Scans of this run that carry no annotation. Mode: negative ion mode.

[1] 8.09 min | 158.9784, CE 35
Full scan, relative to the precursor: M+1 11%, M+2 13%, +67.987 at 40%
[
68.9954|18
96.8602|10
102.9884|100
112.9853|14
115.8917|9
130.9833|82
]

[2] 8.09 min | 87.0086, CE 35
[
52.0025|99
55.9245|100
61.0694|88
65.0373|97
87.0084|88
]

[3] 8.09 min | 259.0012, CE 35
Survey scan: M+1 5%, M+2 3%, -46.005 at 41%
[
58.9091|8
58.9586|16
61.9879|25
102.9484|95
146.9384|69
147.8539|8
154.9922|100
174.9982|50
190.9285|11
237.0490|8
]

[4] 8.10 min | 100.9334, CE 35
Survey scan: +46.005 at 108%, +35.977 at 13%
[
50.7819|100
55.9683|93
61.3625|95
73.5908|91
]

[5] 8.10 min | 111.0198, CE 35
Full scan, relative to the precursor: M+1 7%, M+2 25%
[
74.9587|39
81.0784|44
111.0198|100
]

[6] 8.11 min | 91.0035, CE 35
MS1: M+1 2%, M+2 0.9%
[
58.0714|89
62.5741|100
68.1768|85
68.6812|81
84.5509|91
]

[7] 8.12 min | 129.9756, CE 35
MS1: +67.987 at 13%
[
61.9881|100
]

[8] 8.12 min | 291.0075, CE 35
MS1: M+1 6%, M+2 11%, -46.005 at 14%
[
61.9880|10
69.9405|4
95.1094|4
107.0110|4
116.9954|32
140.0138|4
166.9925|57
182.9874|5
186.9984|100
207.0048|27
]

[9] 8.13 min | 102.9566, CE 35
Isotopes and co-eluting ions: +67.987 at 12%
[
64.1711|70
67.1041|77
71.9200|87
73.5379|70
81.0248|100
83.3249|80
83.9227|78
]

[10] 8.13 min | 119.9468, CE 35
[
55.7870|5
61.9881|100
65.8730|5
66.1600|5
69.1219|6
74.9689|6
76.4063|5
76.9996|5
79.5137|5
85.5390|6
100.5131|5
]

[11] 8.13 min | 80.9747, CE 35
[
51.9347|87
51.9658|94
56.3018|89
58.6445|80
65.4953|92
67.3092|87
70.2274|100
]

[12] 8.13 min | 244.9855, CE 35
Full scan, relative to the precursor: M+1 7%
[
61.9880|19
64.0649|9
68.9953|17
180.9890|100
204.9891|30
]

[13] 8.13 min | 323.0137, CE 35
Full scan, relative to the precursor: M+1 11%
[
61.9881|61
94.9632|13
119.9465|52
158.9891|11
178.9924|100
198.9986|90
205.1092|13
218.1971|11
219.0045|55
251.7308|12
256.8571|12
266.1772|12
]

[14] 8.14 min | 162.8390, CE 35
[
61.9880|51
88.9440|31
118.9923|67
149.9794|38
150.0087|40
162.8387|100
]

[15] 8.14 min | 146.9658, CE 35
[
61.9881|100
]

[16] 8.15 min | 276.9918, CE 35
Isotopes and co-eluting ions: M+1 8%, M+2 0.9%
[
61.9881|5
192.9892|100
212.9956|10
]

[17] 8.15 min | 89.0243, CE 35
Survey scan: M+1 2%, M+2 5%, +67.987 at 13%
[
51.2256|15
51.3061|15
64.3217|15
66.4130|16
66.4152|16
68.7599|13
70.7556|15
84.7774|17
89.0242|100
]

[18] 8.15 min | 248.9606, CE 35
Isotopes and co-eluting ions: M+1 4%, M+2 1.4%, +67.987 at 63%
[
92.9195|5
112.9853|100
119.8563|4
136.9097|6
]

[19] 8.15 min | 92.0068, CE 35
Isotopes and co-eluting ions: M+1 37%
[
56.6528|96
63.2999|87
86.3179|100
]

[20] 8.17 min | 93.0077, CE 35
[
50.7470|92
51.1895|89
58.9236|87
69.2728|87
74.8220|100
81.2333|90
]

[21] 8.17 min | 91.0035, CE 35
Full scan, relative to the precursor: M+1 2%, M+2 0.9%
[
51.4383|90
52.5208|88
63.8755|91
64.9955|86
83.3472|88
85.7949|100
87.4609|94
]

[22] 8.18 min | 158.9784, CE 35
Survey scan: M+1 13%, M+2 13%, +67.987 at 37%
[
63.9625|8
64.9648|7
68.9953|24
86.9935|8
102.9884|100
103.9584|8
107.9672|8
130.9831|66
]

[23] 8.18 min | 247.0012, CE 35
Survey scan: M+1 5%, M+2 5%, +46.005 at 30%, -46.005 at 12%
[
61.9877|16
92.9955|100
94.9947|70
112.9852|14
113.0012|24
145.1755|13
147.8662|13
176.9978|71
]

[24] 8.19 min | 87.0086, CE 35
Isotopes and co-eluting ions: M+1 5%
[
50.5874|83
51.5893|89
52.2179|91
60.5823|80
63.9473|77
71.4554|81
78.5609|100
78.8234|73
]

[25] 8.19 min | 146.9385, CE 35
[
61.9881|100
]

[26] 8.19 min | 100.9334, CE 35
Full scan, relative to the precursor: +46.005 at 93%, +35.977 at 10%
[
50.9782|97
70.0815|97
93.8898|100
96.0296|92
]

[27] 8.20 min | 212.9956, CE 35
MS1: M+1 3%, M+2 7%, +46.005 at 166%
[
50.7441|22
61.8381|27
62.3025|25
84.8154|27
101.7724|24
157.0359|26
192.9890|100
]

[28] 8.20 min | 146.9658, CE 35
[
61.9881|100
]

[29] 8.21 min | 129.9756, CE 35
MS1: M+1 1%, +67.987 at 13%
[
61.9881|100
]

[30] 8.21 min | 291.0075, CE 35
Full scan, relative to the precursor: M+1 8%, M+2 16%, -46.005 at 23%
[
61.9880|11
92.9953|6
116.9955|24
146.0824|5
147.8090|5
154.9738|4
166.9921|45
186.9986|100
207.0049|36
227.0102|5
]

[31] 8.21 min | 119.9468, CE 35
[
56.6116|6
61.9881|100
76.5252|5
85.3166|7
89.3201|6
]

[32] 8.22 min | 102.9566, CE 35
[
50.9159|98
51.5319|95
61.5126|89
62.7309|95
67.0183|88
75.1417|94
93.4767|100
]

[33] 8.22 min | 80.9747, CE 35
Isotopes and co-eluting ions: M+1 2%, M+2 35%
[
56.1183|84
58.8477|100
68.2410|84
68.5974|77
]

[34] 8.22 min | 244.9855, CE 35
[
56.9563|8
61.9880|13
114.8433|8
115.9459|11
180.9893|100
190.8571|9
204.9889|24
224.9955|15
]

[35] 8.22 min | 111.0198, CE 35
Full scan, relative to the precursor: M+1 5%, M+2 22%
[
59.8128|49
62.3455|57
67.5344|61
82.5333|53
102.0230|53
109.3655|60
111.0196|100
]

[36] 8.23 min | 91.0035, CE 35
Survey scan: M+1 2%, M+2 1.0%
[
50.5565|87
50.6370|97
54.1401|86
56.3669|77
58.4449|92
60.3006|83
60.6723|79
61.1382|100
66.0515|96
66.2564|93
79.6001|88
79.7273|89
83.1535|94
]

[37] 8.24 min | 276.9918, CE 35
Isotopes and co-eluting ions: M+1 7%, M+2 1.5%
[
61.9880|4
170.9869|6
192.9892|100
212.9954|11
]

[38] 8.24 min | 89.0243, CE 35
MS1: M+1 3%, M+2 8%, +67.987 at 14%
[
51.8849|14
53.9020|16
58.2238|12
71.8471|14
73.8330|17
74.4263|13
75.3256|15
77.5932|14
79.9876|13
89.0241|100
]

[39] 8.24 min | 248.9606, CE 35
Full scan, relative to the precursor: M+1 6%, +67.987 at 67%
[
92.9194|7
112.9853|100
136.9094|7
]

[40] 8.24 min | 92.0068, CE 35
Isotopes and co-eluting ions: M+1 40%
[
50.2059|95
58.8353|89
67.0466|100
69.5578|93
71.6836|88
73.1960|90
88.1901|100
89.2613|95
89.5448|89
89.6632|89
]

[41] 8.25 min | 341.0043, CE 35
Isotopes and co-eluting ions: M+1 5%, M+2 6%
[
58.9162|5
61.9880|16
119.9465|9
146.9658|5
166.9922|9
192.9892|7
206.0910|5
216.9891|100
236.9956|42
244.7498|5
257.0017|8
315.0664|6
]

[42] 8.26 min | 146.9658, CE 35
[
61.9881|100
]

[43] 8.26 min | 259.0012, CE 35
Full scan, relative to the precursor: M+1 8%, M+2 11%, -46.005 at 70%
[
58.9586|16
61.9879|29
63.8932|8
97.0317|8
102.9485|95
124.0878|8
146.9382|77
154.9922|100
170.9875|17
174.9984|52
198.9829|9
226.2208|9
]

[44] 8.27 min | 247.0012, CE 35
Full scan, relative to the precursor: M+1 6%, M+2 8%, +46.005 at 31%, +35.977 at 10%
[
61.9878|16
63.9634|15
63.9655|13
66.0000|14
68.9953|33
75.0393|13
92.9954|97
94.9945|55
112.9851|25
113.0014|38
123.0251|13
176.9978|100
]

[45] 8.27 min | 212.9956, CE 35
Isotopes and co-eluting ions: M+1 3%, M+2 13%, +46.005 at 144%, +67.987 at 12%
[
51.0349|21
60.0029|25
89.9760|32
110.9505|26
119.9342|26
140.1118|25
192.9893|100
]

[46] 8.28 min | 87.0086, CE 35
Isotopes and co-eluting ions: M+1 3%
[
50.0259|88
58.1176|97
60.9209|92
63.0079|91
71.5326|97
81.6632|96
83.5923|100
]

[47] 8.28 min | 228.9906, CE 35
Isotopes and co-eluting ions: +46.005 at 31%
[
68.9953|39
73.9205|8
88.9471|10
92.9277|14
92.9955|100
96.8663|11
104.9858|14
112.9852|61
134.8457|12
142.9923|24
161.9860|12
180.9898|11
182.9883|15
208.9842|15
]

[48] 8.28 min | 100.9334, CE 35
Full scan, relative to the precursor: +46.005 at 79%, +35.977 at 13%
[
50.2567|84
56.2389|100
70.2775|82
74.5605|98
]

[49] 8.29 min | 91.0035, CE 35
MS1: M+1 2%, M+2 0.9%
[
57.4623|91
62.5373|100
76.9614|98
78.2036|93
78.9169|95
]

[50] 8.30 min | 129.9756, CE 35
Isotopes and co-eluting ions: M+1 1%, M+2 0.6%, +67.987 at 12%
[
61.9881|100
]

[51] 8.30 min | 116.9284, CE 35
[
59.0136|6
73.0290|19
73.0327|6
99.9255|100
116.9283|74
]

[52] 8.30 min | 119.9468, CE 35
[
61.0271|4
61.9881|100
66.7819|5
91.6223|5
]

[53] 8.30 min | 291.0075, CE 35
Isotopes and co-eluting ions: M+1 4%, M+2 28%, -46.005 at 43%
[
61.9879|7
65.9053|7
68.9918|5
72.1056|7
92.9954|6
116.9954|36
147.9702|6
166.9924|62
186.9984|100
202.1638|7
207.0046|24
227.0109|9
232.9368|6
272.9803|6
278.3221|6
]

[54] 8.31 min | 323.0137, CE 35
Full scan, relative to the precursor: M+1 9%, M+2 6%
[
61.9881|50
81.0833|9
102.9566|18
119.9465|35
178.9925|100
192.9886|19
198.9987|63
219.0050|43
234.9552|9
239.0111|18
]

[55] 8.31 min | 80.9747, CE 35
[
57.0150|86
58.2090|100
61.9498|75
]

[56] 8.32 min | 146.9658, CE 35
[
61.9881|100
]

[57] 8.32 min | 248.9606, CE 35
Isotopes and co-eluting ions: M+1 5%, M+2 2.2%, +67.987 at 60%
[
54.9539|4
92.9196|10
112.9854|100
116.9951|4
]

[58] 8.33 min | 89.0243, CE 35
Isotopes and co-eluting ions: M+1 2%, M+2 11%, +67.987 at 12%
[
58.2135|12
58.7417|13
62.5759|12
65.4052|13
66.4719|12
67.8165|11
69.4883|13
70.4498|12
84.1310|12
86.3372|14
86.3406|15
89.0241|100
]

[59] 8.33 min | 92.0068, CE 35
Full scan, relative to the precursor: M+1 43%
[
50.5605|83
51.1927|77
52.4454|77
56.4324|81
57.1293|79
61.8250|72
69.9993|100
]

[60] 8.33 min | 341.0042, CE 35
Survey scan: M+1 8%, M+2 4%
[
61.9879|16
146.9649|7
152.0882|6
189.9453|5
216.9892|100
236.9955|60
257.0015|17
277.0077|6
280.9842|7
302.8016|5
]

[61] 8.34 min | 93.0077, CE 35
[
51.9490|80
52.4616|76
55.5095|76
56.4562|100
75.2736|79
]

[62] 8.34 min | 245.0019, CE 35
[
50.9778|12
51.9707|14
61.9879|25
109.0180|15
147.9859|12
164.8610|13
170.0959|12
180.9892|100
189.0304|13
189.9350|13
204.9896|66
]

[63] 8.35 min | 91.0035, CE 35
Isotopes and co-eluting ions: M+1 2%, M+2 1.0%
[
50.2536|78
53.1775|89
84.9719|100
]

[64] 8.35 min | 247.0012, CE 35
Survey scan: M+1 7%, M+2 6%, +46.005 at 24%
[
61.0136|7
61.9879|8
68.9955|65
92.9955|100
94.9946|17
112.9852|27
113.0017|41
122.0557|8
176.9978|48
]

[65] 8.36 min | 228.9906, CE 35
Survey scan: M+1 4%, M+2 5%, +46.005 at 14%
[
60.0264|5
63.9456|6
64.0043|7
68.9954|21
92.9275|10
92.9955|100
112.9852|37
142.9922|26
157.1104|7
180.9891|12
182.9883|9
208.8436|7
208.9840|32
]

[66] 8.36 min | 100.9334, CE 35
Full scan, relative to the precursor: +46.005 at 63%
[
53.4835|100
56.3158|82
75.7620|88
]

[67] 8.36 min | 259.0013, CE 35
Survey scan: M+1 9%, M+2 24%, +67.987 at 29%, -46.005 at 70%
[
57.9686|9
58.9586|22
61.9879|30
102.9485|100
119.0773|8
146.9384|62
154.9923|78
170.9865|8
174.9984|39
]

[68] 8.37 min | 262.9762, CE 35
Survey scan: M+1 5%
[
61.9880|77
63.0710|51
68.0581|60
104.9285|58
123.0066|53
137.9800|56
218.9862|100
]

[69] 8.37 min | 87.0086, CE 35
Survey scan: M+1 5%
[
56.3147|80
67.1171|100
75.2501|88
77.2995|89
]

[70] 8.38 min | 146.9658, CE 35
[
61.9881|100
]

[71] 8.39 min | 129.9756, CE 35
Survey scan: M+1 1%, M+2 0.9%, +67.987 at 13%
[
61.9881|100
]

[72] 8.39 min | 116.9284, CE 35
[
63.9268|6
73.0290|18
99.9255|100
100.9257|8
116.9283|72
]

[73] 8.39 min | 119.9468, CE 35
[
58.2535|4
61.9881|100
64.1172|5
65.9330|5
102.5477|5
]

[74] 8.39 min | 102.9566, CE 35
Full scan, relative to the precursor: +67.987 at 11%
[
50.0858|84
54.8708|84
56.2399|100
64.1418|78
68.9233|88
71.1359|74
71.1687|80
99.1480|87
]

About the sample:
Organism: Vibrio cholerae
Mass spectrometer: Thermo Fusion Orbitrap
Run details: material: bacterial cells; strain: N16961 background; method: rp neg
Project: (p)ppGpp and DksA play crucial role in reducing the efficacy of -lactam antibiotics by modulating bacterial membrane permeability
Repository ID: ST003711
